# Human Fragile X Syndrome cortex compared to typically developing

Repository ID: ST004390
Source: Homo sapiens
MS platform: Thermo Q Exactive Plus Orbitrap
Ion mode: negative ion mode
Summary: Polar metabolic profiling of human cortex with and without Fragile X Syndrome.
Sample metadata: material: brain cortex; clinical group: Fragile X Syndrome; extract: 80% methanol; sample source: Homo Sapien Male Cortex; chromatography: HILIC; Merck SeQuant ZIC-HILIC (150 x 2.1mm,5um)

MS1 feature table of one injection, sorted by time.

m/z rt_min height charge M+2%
225.089 0.06 5.3e4 - -
107.035 0.11 3.4e5 - -
121.028 0.21 2.3e5 - -
102.055 0.23 3.0e5 - -
131.035 0.25 1.4e5 - -
187.062 0.25 4.6e4 - -
172.062 0.25 4.5e4 - -
160.051 0.25 3.9e4 - -
165.077 0.25 3.6e4 - -
156.056 0.25 3.6e4 - -
121.028 0.28 2.4e5 - -
138.066 0.28 5.2e4 - -
198.078 0.28 5.1e4 - -
118.926 0.28 3.9e4 - -
134.071 0.28 3.4e4 - -
115.075 0.35 2.3e5 - -
121.028 0.42 2.2e5 - -
129.091 0.42 1.8e5 - -
117.928 0.42 1.4e5 - -
216.853 0.47 6.6e4 - -
102.055 0.52 3.6e5 - -
88.039 0.52 2.8e5 - -
136.051 0.55 1.4e5 - -
150.066 0.55 1.1e5 - -
122.035 0.55 1.0e5 - -
161.045 0.55 5.3e4 - -
133.040 0.55 5.2e4 - -
161.082 0.55 5.2e4 - -
108.055 0.55 4.7e4 - -
225.089 0.55 4.5e4 - -
212.094 0.55 4.0e4 - -
183.067 0.55 3.8e4 - -
134.071 0.55 3.7e4 - -
174.066 0.55 3.6e4 - -
121.028 0.57 2.5e5 - -
163.112 0.64 3.8e5 - -
132.056 0.64 2.9e5 - -
143.107 0.64 2.3e5 - -
202.073 0.64 3.7e4 - -
119.060 0.64 3.4e4 - -
